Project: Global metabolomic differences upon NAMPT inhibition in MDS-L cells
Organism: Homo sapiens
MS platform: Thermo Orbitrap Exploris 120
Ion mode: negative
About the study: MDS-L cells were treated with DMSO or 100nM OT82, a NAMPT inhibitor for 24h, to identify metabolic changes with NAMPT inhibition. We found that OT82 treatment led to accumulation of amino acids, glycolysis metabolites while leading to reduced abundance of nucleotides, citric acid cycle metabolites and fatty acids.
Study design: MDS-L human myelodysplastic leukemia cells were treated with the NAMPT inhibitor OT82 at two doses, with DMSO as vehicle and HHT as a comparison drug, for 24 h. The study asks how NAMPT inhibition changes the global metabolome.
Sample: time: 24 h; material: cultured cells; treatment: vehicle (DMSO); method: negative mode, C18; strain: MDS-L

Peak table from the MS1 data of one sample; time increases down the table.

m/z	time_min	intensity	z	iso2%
173.104	0.86	8.4e4	-	-
292.966	0.86	7.7e4	-	-
494.949	0.87	2.2e5	-	-
346.974	0.87	2.1e5	-	-
534.941	0.87	1.1e5	-	-
298.932	0.87	9.9e4	-	-
616.945	0.87	8.3e4	-	-
524.938	0.87	7.2e4	-	-
122.024	0.87	6.7e4	-	-
450.980	0.87	3.1e5	-	-
518.967	0.87	2.1e5	-	-
142.975	0.87	2.1e5	-	-
584.939	0.87	1.2e5	-	-
402.974	0.87	8.4e4	-	-
171.028	0.87	8.0e4	-	-
566.923	0.87	7.8e4	-	-
624.931	0.87	6.8e4	-	-
592.926	0.87	5.7e4	-	-
646.934	0.87	5.0e4	-	-
102.957	0.88	3.3e5	-	-
426.961	0.88	3.0e5	-	-
412.946	0.88	1.7e5	-	-
466.954	0.88	1.4e5	-	-
330.943	0.88	1.2e5	-	-
586.955	0.88	1.1e5	-	-
196.983	0.88	9.0e4	-	-
484.920	0.88	7.4e4	-	-
422.949	0.88	7.2e4	-	-
306.956	0.88	7.1e4	-	-
652.927	0.88	7.0e4	-	-
179.056	0.88	6.7e4	-	-
614.928	0.88	6.7e4	-	-
480.933	0.88	5.8e4	-	-
366.919	0.88	5.8e4	-	-
654.921	0.88	5.0e4	-	-
470.904	0.88	4.9e4	-	-
402.917	0.88	4.8e4	-	-
262.955	0.88	2.3e5	-	-
436.964	0.88	2.2e5	-	-
104.954	0.88	1.3e5	-	-
434.949	0.88	1.2e5	-	-
516.952	0.88	9.4e4	-	-
452.938	0.88	8.0e4	-	-
370.935	0.88	6.3e4	-	-
398.930	0.88	5.1e4	-	-
322.968	0.88	5.0e4	-	-
286.974	0.88	3.2e5	-	-
368.977	0.88	2.8e5	-	-
344.958	0.88	2.3e5	-	-
386.943	0.88	1.3e5	-	-
304.940	0.88	1.2e5	-	-
352.945	0.88	1.0e5	-	-
384.951	0.88	8.7e4	-	-
218.950	0.88	8.2e4	-	-
502.936	0.88	8.1e4	-	-
504.952	0.88	7.4e4	-	-
186.939	0.88	6.1e4	-	-
284.916	0.88	6.0e4	-	-
100.934	0.88	5.5e4	-	-
494.923	0.88	5.4e4	-	-
134.035	0.88	5.1e4	-	-
542.929	0.88	4.9e4	-	-
574.910	0.88	4.5e4	-	-
560.894	0.88	4.0e4	-	-
518.910	0.88	3.1e4	-	-
640.905	0.88	3.0e4	-	-
354.961	0.89	1.7e5	-	-
224.934	0.89	5.8e4	-	-
254.926	0.89	5.7e4	-	-
392.938	0.89	5.5e4	-	-
164.978	0.89	5.2e4	-	-
320.914	0.89	4.7e4	-	-
412.920	0.89	4.3e4	-	-
570.924	0.89	4.1e4	-	-
118.016	0.89	4.1e4	-	-
368.919	0.89	3.7e4	-	-
117.021	0.89	3.7e4	-	-
436.907	0.89	3.4e4	-	-
94.030	0.89	3.4e4	-	-
522.918	0.89	3.4e4	-	-
143.035	0.89	3.1e4	-	-
256.236	0.89	3.0e4	-	-
215.033	0.89	2.8e4	-	-
270.942	0.89	1.1e5	-	-
220.945	0.89	1.0e5	-	-
94.981	0.89	9.9e4	-	-
372.927	0.89	8.8e4	-	-
420.933	0.89	7.7e4	-	-
156.965	0.89	5.6e4	-	-
172.958	0.89	5.0e4	-	-
227.074	0.89	3.1e4	-	-
488.920	0.89	3.1e4	-	-
272.958	0.90	2.0e5	-	-
190.955	0.90	1.4e5	-	-
302.948	0.90	9.3e4	-	-
262.929	0.90	7.8e4	-	-
290.924	0.90	7.1e4	-	-
152.978	0.90	6.7e4	-	-
344.932	0.90	6.6e4	-	-
228.932	0.90	5.6e4	-	-
208.935	0.90	4.6e4	-	-
410.904	0.90	3.6e4	-	-
354.904	0.90	3.2e4	-	-
128.981	0.90	2.7e4	-	-
248.939	0.90	1.1e5	-	-
180.067	0.90	1.1e5	-	-
182.989	0.90	9.6e4	-	-
340.945	0.90	5.1e4	-	-
238.910	0.90	4.8e4	-	-
294.094	0.90	3.8e4	-	-
316.927	0.90	3.1e4	-	-
252.083	0.91	5.9e4	-	-
288.932	0.91	5.8e4	-	-
240.947	0.91	5.8e4	-	-
170.080	0.91	5.5e4	-	-
176.984	0.91	5.5e4	-	-
330.917	0.91	4.2e4	-	-
328.901	0.91	3.3e4	-	-
213.094	0.91	2.8e4	-	-
222.937	0.91	1.4e5	-	-
162.960	0.91	1.1e5	-	-
338.930	0.91	6.4e4	-	-
208.921	0.91	5.2e4	-	-
188.046	0.91	4.6e4	-	-
378.922	0.91	4.3e4	-	-
128.961	0.91	3.9e4	-	-
258.942	0.91	3.7e4	-	-
160.936	0.91	3.7e4	-	-
426.022	0.91	3.2e4	-	-
244.963	0.91	3.2e4	-	-
326.901	0.91	3.1e4	-	-
238.067	0.91	2.7e4	-	-
286.916	0.92	6.4e4	-	-
114.980	0.92	5.0e4	-	-
206.929	0.92	4.7e4	-	-
136.962	0.92	4.6e4	-	-
256.927	0.92	4.5e4	-	-
178.934	0.92	2.9e4	-	-
118.952	0.92	7.9e4	-	-
76.959	0.92	4.8e4	-	-
188.939	0.92	3.3e4	-	-
100.986	0.92	1.3e5	-	-
310.935	0.92	6.9e4	-	-
398.981	0.92	3.6e4	-	-
118.970	0.93	1.6e5	-	-
74.962	0.93	1.3e5	-	-
154.928	0.93	8.4e4	-	-
180.926	0.94	6.5e4	-	-
92.928	0.94	1.8e5	-	-
84.009	0.95	3.8e4	-	-
156.925	0.96	3.3e4	-	-
176.984	0.97	4.0e4	-	-
98.967	0.97	2.7e4	-	-
117.929	0.98	1.2e5	-	-
216.928	0.98	4.4e4	-	-
136.892	0.98	1.3e5	-	-
127.040	0.98	3.7e4	-	-
94.925	0.99	1.3e5	-	-
195.906	0.99	5.3e4	-	-
194.906	1.00	3.3e5	-	-
121.030	1.00	1.0e5	-	-
176.983	1.00	3.5e4	-	-
118.970	1.01	1.1e5	-	-
135.895	1.01	5.1e4	-	-
80.002	1.01	4.4e4	-	-
92.928	1.01	1.8e5	-	-
109.041	1.01	7.3e4	-	-
209.046	1.01	3.9e4	-	-
129.056	1.02	1.6e5	-	-
177.968	1.02	1.3e5	-	-
113.024	1.02	6.4e4	-	-
160.893	1.02	3.5e4	-	-
159.894	1.02	2.9e4	-	-
96.960	1.02	1.1e5	-	-
176.984	1.02	3.7e4	-	-
156.895	1.02	2.8e4	-	-
102.957	1.03	1.2e5	-	-
187.010	1.04	1.2e5	-	-
121.030	1.04	9.3e4	-	-
96.009	1.04	4.0e4	-	-
68.014	1.05	1.7e5	-	-
97.041	1.05	9.6e4	-	-
307.112	1.05	7.9e4	1	-
127.040	1.05	3.4e4	-	-
101.036	1.05	2.7e4	-	-
96.020	1.06	2.9e4	-	-
269.013	1.06	2.9e4	-	-
162.056	1.07	3.2e4	-	-
134.895	1.07	3.8e5	-	-
84.991	1.07	1.8e5	-	-
93.021	1.09	1.2e5	-	-
187.010	1.09	1.7e5	1	-
121.030	1.09	9.4e4	-	-
109.041	1.09	7.2e4	-	-
283.029	1.09	3.5e4	-	-
201.026	1.10	3.4e5	1	16
174.947	1.10	3.7e4	-	-
159.015	1.10	3.0e4	-	-
97.041	1.11	9.1e4	-	-
126.905	1.11	6.7e4	-	-
211.929	1.11	4.0e4	-	-
210.931	1.12	4.9e4	-	-
172.994	1.12	3.5e4	-	-
164.072	1.13	2.4e5	-	-
155.002	1.13	1.0e5	-	-
86.025	1.14	1.0e5	-	-
94.925	1.15	9.8e4	-	-
121.030	1.15	9.4e4	-	-
124.040	1.15	7.3e4	-	-
126.905	1.15	8.0e4	-	-
165.075	1.16	3.2e4	-	-
89.024	1.16	1.3e5	-	-
97.041	1.16	9.2e4	-	-
109.041	1.16	8.2e4	-	-
127.040	1.17	3.3e4	-	-
92.928	1.17	1.4e5	-	-
96.960	1.17	1.1e5	-	-
113.024	1.17	6.9e4	-	-
65.015	1.17	6.1e4	-	-
82.030	1.17	4.1e4	-	-
94.030	1.17	2.9e4	-	-
237.975	1.18	3.6e4	-	-
87.020	1.18	3.6e4	-	-
117.929	1.18	1.3e5	-	-
213.908	1.18	4.0e4	-	-
121.030	1.19	9.5e4	-	-
284.990	1.19	4.4e4	-	-
160.977	1.20	5.7e4	-	-
188.972	1.20	9.6e4	-	-
299.006	1.20	5.4e4	-	-
212.910	1.20	5.2e4	-	-
118.016	1.20	3.0e4	-	-
96.960	1.21	1.2e5	-	-
178.966	1.21	3.1e4	-	-
249.985	1.21	3.0e4	-	-
92.025	1.21	5.3e4	-	-
142.051	1.21	3.7e4	-	-
202.987	1.22	3.9e5	-	-
218.006	1.22	6.3e4	-	-
89.024	1.24	1.2e5	-	-
78.959	1.24	1.4e5	-	-
96.960	1.24	1.2e5	-	-
109.041	1.24	6.9e4	-	-
174.992	1.24	1.1e5	-	-
121.030	1.25	9.4e4	-	-
124.040	1.25	7.9e4	-	-
117.929	1.25	1.5e5	-	-
78.959	1.26	1.4e5	-	-
93.021	1.26	1.1e5	-	-
88.004	1.26	2.9e4	-	-
174.955	1.27	1.6e5	1	-
312.823	1.28	1.2e5	-	-
193.963	1.28	4.6e4	-	-
97.041	1.28	1.1e5	-	-
113.024	1.28	6.6e4	-	-
178.966	1.28	3.2e4	-	-
121.030	1.29	1.1e5	-	-
188.972	1.29	8.6e4	-	-
192.965	1.29	4.4e4	-	-
89.024	1.29	1.2e5	-	-
96.960	1.29	1.1e5	-	-
84.991	1.29	1.0e5	-	-
113.024	1.29	6.4e4	-	-
118.016	1.30	3.5e4	-	-
311.981	1.30	3.2e4	-	-
98.025	1.31	3.5e5	-	-
86.025	1.31	1.2e5	-	-
85.004	1.31	8.8e4	-	-
113.036	1.31	7.6e4	-	-
116.035	1.31	7.1e4	-	-
69.009	1.31	6.7e4	-	-
109.041	1.31	6.6e4	-	-
127.040	1.31	3.2e4	-	-
115.051	1.32	1.4e5	-	-
126.905	1.33	8.8e4	-	-
113.024	1.34	7.1e4	-	-
86.025	1.35	1.1e5	-	-
178.966	1.35	3.1e4	-	-
75.009	1.36	2.1e5	-	-
94.981	1.36	1.0e5	-	-
72.993	1.36	4.5e4	-	-
94.030	1.37	3.2e4	-	-
68.014	1.37	1.6e5	-	-
97.041	1.37	9.5e4	-	-
109.041	1.37	7.3e4	-	-
121.030	1.38	1.0e5	-	-
162.056	1.38	2.8e4	-	-
178.966	1.38	2.8e4	-	-
114.934	1.39	6.9e4	-	-
86.025	1.40	1.3e5	-	-
74.025	1.40	2.3e5	-	-
96.960	1.40	1.2e5	-	-
113.036	1.40	8.0e4	-	-
99.020	1.40	6.9e4	-	-
72.009	1.41	8.0e4	-	-
124.040	1.42	8.6e4	-	-
78.959	1.43	1.2e5	-	-
86.025	1.44	1.2e5	-	-
109.041	1.44	7.1e4	-	-
162.056	1.46	3.2e4	-	-
86.025	1.46	1.2e5	-	-
117.929	1.47	1.3e5	-	-
85.004	1.47	8.3e4	-	-
146.035	1.47	5.6e4	-	-
78.959	1.47	1.0e5	-	-
99.020	1.47	6.4e4	-	-
79.018	1.47	3.2e4	-	-
166.994	1.48	8.2e4	-	-
121.030	1.49	9.9e4	-	-
132.923	1.50	4.2e4	-	-
86.025	1.52	1.1e5	-	-
109.041	1.52	6.0e4	-	-
257.925	1.52	3.4e4	-	-
124.040	1.53	8.3e4	1	-
96.960	1.55	9.7e4	-	-
143.035	1.55	3.0e4	-	-
121.030	1.56	1.1e5	-	-
109.041	1.57	5.3e4	-	-
271.940	1.58	6.3e4	-	-
103.004	1.58	5.4e4	-	-
94.030	1.60	3.4e4	-	-
113.036	1.60	8.0e4	-	-
102.020	1.60	4.2e4	-	-
178.966	1.60	3.1e4	-	-
86.025	1.61	1.1e5	-	-
94.981	1.61	8.0e4	-	-
117.019	1.61	7.5e4	-	-
92.928	1.62	9.8e4	-	-
97.041	1.62	8.6e4	-	-
121.030	1.63	1.0e5	-	-
72.009	1.63	7.4e4	-	-
92.928	1.65	9.8e4	-	-
97.041	1.65	8.4e4	-	-
143.991	1.66	2.9e4	-	-
121.030	1.67	1.1e5	-	-
126.905	1.68	7.8e4	-	-
94.030	1.69	2.7e4	-	-
114.020	1.69	5.0e4	-	-
119.947	1.70	5.3e4	-	-
124.040	1.70	8.2e4	-	-
113.036	1.71	7.2e4	-	-
282.084	1.72	5.4e4	-	-
266.089	1.73	2.6e5	-	-
245.103	1.73	1.1e5	-	-
199.007	1.73	6.0e4	-	-
316.979	1.73	8.7e4	-	-
182.046	1.73	3.7e4	-	-
177.968	1.74	3.3e5	1	-
220.960	1.74	2.5e5	1	39
84.991	1.74	8.7e4	-	-
291.007	1.74	3.3e4	-	-
134.047	1.74	2.1e5	-	-
289.945	1.74	4.1e4	-	-
186.114	1.74	3.0e4	-	-
247.119	1.74	1.4e5	-	-
229.108	1.74	9.9e4	-	-
312.095	1.74	9.3e4	-	-
326.111	1.74	8.6e4	-	-
302.066	1.74	8.4e4	-	-
207.942	1.74	6.5e4	-	-
125.036	1.74	4.4e4	-	-
288.948	1.74	3.3e4	-	-
277.060	1.75	2.9e5	-	-
310.116	1.75	1.8e5	-	-
287.088	1.75	1.4e5	-	-
296.100	1.75	1.1e5	-	-
301.104	1.75	1.0e5	-	-
286.071	1.75	9.2e4	-	-
279.057	1.75	9.0e4	-	-
95.025	1.75	7.6e4	-	-
303.961	1.75	7.2e4	-	-
130.965	1.75	5.7e4	-	-
304.079	1.75	5.5e4	-	-
318.974	1.75	4.6e4	-	-
124.052	1.75	3.4e4	-	-
137.024	1.75	3.3e4	-	-
110.036	1.75	3.1e4	-	-
273.098	1.75	1.3e5	-	-
176.970	1.75	8.9e4	-	-
317.977	1.75	8.5e4	-	-
302.963	1.75	8.0e4	-	-
163.953	1.75	4.6e4	-	-
163.040	1.75	3.8e4	-	-
162.056	1.75	3.2e4	-	-
143.021	1.75	3.2e4	-	-
304.959	1.75	3.0e4	-	-
165.019	1.75	2.8e4	-	-
375.166	1.76	1.1e5	-	-
109.041	1.76	9.3e4	-	-
176.950	1.76	8.3e4	-	-
151.043	1.76	5.8e4	-	-
160.939	1.76	4.8e4	-	-
179.035	1.76	4.7e4	-	-
315.109	1.76	3.4e4	-	-
281.103	1.76	3.4e4	-	-
85.030	1.76	2.2e5	-	-
174.955	1.76	1.8e5	-	-
106.041	1.76	1.5e5	-	-
97.041	1.76	8.9e4	-	-
135.045	1.76	8.5e4	-	-
